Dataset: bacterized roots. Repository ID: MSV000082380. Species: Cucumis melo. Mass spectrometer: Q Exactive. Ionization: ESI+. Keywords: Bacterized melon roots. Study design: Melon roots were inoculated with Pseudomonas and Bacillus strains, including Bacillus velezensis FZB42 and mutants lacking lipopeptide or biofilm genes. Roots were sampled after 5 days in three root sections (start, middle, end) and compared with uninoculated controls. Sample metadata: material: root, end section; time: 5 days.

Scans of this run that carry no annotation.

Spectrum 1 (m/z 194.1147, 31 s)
107.049 / 9; 135.044 / 88; 170.914 / 3; 176.118 / 32; 188.925 / 9; 194.117 / 100

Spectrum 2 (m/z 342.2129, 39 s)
89.060 / 14; 117.091 / 5; 135.102 / 100; 342.212 / 17

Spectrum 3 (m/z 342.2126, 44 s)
89.060 / 13; 92.057 / 1; 117.091 / 7; 135.102 / 100; 342.213 / 16

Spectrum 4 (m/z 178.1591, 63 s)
88.022 / 6; 91.054 / 13; 119.049 / 40; 131.974 / 4; 136.931 / 4; 154.942 / 3; 172.953 / 23; 178.159 / 100

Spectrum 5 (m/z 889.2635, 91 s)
98.975 / 2; 107.049 / 26; 158.997 / 2; 161.012 / 3; 170.996 / 3; 174.992 / 8; 189.007 / 3; 193.002 / 12; 201.007 / 3; 219.017 / 32; 237.029 / 18; 239.023 / 8; 277.023 / 45; 295.033 / 39; 301.035 / 2; 383.065 / 100; 408.203 / 2; 409.925 / 2; 441.108 / 19; 459.081 / 11; 487.110 / 11; 829.718 / 2

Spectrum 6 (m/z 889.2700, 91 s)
84.960 / 2; 107.049 / 28; 160.976 / 2; 170.996 / 3; 174.992 / 4; 186.990 / 2; 189.007 / 3; 193.003 / 16; 201.008 / 3; 219.017 / 29; 237.028 / 22; 245.797 / 2; 247.013 / 3; 259.013 / 2; 277.023 / 44; 295.034 / 40; 381.071 / 3; 383.065 / 100; 441.108 / 13; 459.080 / 11; 479.880 / 2; 487.110 / 10

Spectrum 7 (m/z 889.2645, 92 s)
107.049 / 29; 135.179 / 2; 158.996 / 3; 160.976 / 2; 170.997 / 3; 174.991 / 3; 193.002 / 14; 201.008 / 3; 205.001 / 2; 217.003 / 2; 219.017 / 23; 237.028 / 17; 239.023 / 2; 277.023 / 47; 295.034 / 40; 383.065 / 100; 383.115 / 4; 383.374 / 2; 395.104 / 2; 441.114 / 13; 459.082 / 9; 487.112 / 9

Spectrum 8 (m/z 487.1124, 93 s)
84.960 / 8; 98.975 / 6; 107.049 / 100; 116.986 / 6; 150.991 / 5; 158.997 / 5; 160.976 / 6; 170.996 / 11; 174.992 / 10; 178.987 / 6; 189.007 / 7; 193.002 / 28; 201.007 / 9; 217.002 / 6; 219.018 / 56; 237.028 / 39; 239.023 / 8; 247.012 / 7; 277.023 / 57; 295.034 / 54; 383.065 / 57; 441.107 / 10

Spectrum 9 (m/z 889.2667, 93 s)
107.049 / 20; 116.029 / 1; 170.997 / 3; 174.991 / 6; 178.986 / 2; 193.002 / 15; 219.018 / 22; 237.027 / 17; 239.024 / 2; 247.013 / 2; 277.022 / 30; 295.034 / 36; 351.187 / 1; 360.650 / 2; 376.689 / 2; 383.065 / 100; 437.809 / 2; 441.109 / 16; 459.080 / 10; 487.113 / 8; 533.828 / 2; 774.324 / 2

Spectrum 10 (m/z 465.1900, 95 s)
107.049 / 23; 108.053 / 10; 333.152 / 15; 465.195 / 100

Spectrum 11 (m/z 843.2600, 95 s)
107.049 / 26; 116.986 / 3; 127.093 / 2; 141.095 / 3; 150.920 / 2; 161.013 / 3; 193.002 / 17; 208.214 / 3; 219.018 / 30; 237.028 / 20; 239.023 / 4; 277.024 / 34; 281.034 / 4; 295.033 / 41; 375.009 / 3; 383.065 / 100; 392.130 / 3; 459.082 / 16; 534.140 / 3; 630.647 / 3; 686.233 / 3; 747.187 / 4

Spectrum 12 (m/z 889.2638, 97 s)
84.960 / 2; 107.049 / 23; 143.002 / 2; 170.996 / 2; 174.991 / 5; 189.008 / 5; 193.002 / 13; 201.007 / 5; 205.002 / 2; 217.002 / 2; 219.018 / 27; 237.028 / 16; 239.023 / 3; 247.013 / 2; 277.023 / 39; 281.033 / 2; 295.033 / 32; 307.048 / 2; 383.065 / 100; 441.110 / 14; 459.081 / 10; 487.114 / 12

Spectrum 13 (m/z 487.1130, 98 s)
84.960 / 7; 98.975 / 6; 107.049 / 100; 116.986 / 5; 150.991 / 6; 170.996 / 9; 174.991 / 10; 178.986 / 6; 181.017 / 4; 189.007 / 7; 193.002 / 25; 201.007 / 6; 217.002 / 5; 219.018 / 56; 237.028 / 32; 239.022 / 5; 247.012 / 4; 277.023 / 54; 295.033 / 53; 307.049 / 4; 383.065 / 51; 441.106 / 8

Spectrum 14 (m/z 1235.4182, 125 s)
107.049 / 44; 108.053 / 1; 157.047 / 1; 185.043 / 2; 245.063 / 88; 361.111 / 100; 523.162 / 3; 629.206 / 93

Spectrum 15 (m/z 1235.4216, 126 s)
107.049 / 42; 157.048 / 1; 185.043 / 2; 245.063 / 82; 361.111 / 100; 523.164 / 3; 629.206 / 89

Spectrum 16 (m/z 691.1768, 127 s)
98.976 / 18; 107.049 / 71; 116.986 / 17; 131.002 / 18; 158.997 / 32; 173.012 / 100; 177.007 / 21; 191.022 / 52; 201.007 / 71; 215.023 / 19; 219.018 / 54; 233.034 / 57; 247.050 / 15; 257.033 / 86; 261.029 / 26; 275.044 / 65; 317.055 / 82; 377.077 / 78; 391.091 / 15; 395.087 / 34; 483.116 / 15; 525.129 / 20

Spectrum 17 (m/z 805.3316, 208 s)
98.975 / 10; 143.002 / 6; 213.044 / 31; 215.059 / 29; 219.018 / 97; 237.028 / 100; 241.075 / 10; 339.073 / 7; 341.091 / 29; 367.108 / 6; 385.117 / 6; 415.179 / 21; 441.194 / 20; 459.205 / 8; 537.259 / 9; 555.258 / 10; 699.305 / 21; 717.316 / 52; 745.306 / 30; 759.325 / 48; 763.325 / 20; 777.339 / 21

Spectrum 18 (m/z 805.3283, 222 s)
98.975 / 10; 213.044 / 24; 215.059 / 18; 219.018 / 93; 237.028 / 100; 241.076 / 8; 253.075 / 7; 339.075 / 7; 341.090 / 35; 367.107 / 7; 399.184 / 7; 401.163 / 7; 415.179 / 18; 433.191 / 7; 441.195 / 18; 459.206 / 7; 519.241 / 7; 537.252 / 17; 699.308 / 31; 717.316 / 60; 745.313 / 70; 759.328 / 87

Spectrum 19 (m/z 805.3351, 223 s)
98.975 / 7; 197.049 / 14; 213.044 / 15; 215.059 / 24; 219.018 / 83; 237.028 / 100; 239.060 / 7; 241.076 / 12; 283.085 / 6; 341.090 / 36; 367.107 / 15; 385.117 / 14; 399.186 / 7; 415.180 / 21; 433.190 / 7; 441.195 / 16; 459.205 / 16; 537.251 / 17; 699.307 / 31; 717.317 / 86; 745.310 / 67; 759.327 / 87

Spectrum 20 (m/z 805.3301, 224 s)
98.975 / 10; 197.048 / 9; 213.044 / 26; 215.059 / 30; 219.018 / 92; 237.028 / 100; 341.091 / 38; 347.678 / 8; 359.099 / 7; 367.106 / 9; 385.119 / 12; 399.185 / 13; 401.162 / 12; 415.179 / 12; 441.196 / 24; 459.204 / 11; 519.236 / 12; 537.252 / 24; 699.305 / 52; 717.316 / 77; 745.313 / 90; 759.326 / 96

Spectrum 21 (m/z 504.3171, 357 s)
249.069 / 3; 263.047 / 22; 305.131 / 7; 319.110 / 37; 361.193 / 22; 368.814 / 1; 375.172 / 100; 385.208 / 1; 417.257 / 11; 431.235 / 42; 473.319 / 9; 487.297 / 23

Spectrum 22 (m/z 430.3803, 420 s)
136.089 / 3; 137.097 / 2; 164.083 / 42; 165.091 / 100; 166.095 / 3; 205.123 / 14; 255.955 / 2; 334.285 / 2; 430.380 / 99

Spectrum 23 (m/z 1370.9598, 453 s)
91.908 / 3; 286.919 / 4; 346.828 / 4; 367.751 / 4; 383.140 / 20; 439.203 / 53; 440.209 / 17; 479.233 / 4; 495.266 / 100; 496.269 / 39; 551.327 / 44; 552.329 / 18; 607.393 / 36; 608.400 / 24; 663.455 / 31; 664.460 / 33; 819.871 / 4; 1148.019 / 4

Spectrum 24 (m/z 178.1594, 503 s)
86.943 / 2; 88.022 / 6; 98.916 / 2; 113.141 / 2; 113.964 / 7; 119.049 / 3; 131.974 / 12; 149.985 / 4; 159.969 / 7; 178.159 / 100

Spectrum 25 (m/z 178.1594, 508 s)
86.040 / 1; 88.022 / 3; 89.964 / 1; 90.947 / 2; 103.966 / 1; 113.964 / 5; 115.979 / 2; 119.049 / 6; 131.974 / 11; 149.120 / 2; 149.984 / 3; 172.953 / 1; 174.047 / 1; 178.159 / 100

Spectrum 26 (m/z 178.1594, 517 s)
88.022 / 1; 91.055 / 2; 119.049 / 10; 131.974 / 3; 149.120 / 1; 149.985 / 2; 172.952 / 1; 178.159 / 100

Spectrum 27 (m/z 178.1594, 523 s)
88.022 / 3; 91.054 / 12; 96.996 / 1; 119.049 / 25; 131.974 / 6; 134.134 / 1; 149.120 / 1; 149.985 / 1; 159.968 / 1; 178.159 / 100

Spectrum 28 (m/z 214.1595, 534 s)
141.001 / 21; 158.027 / 13; 208.891 / 3; 214.159 / 100
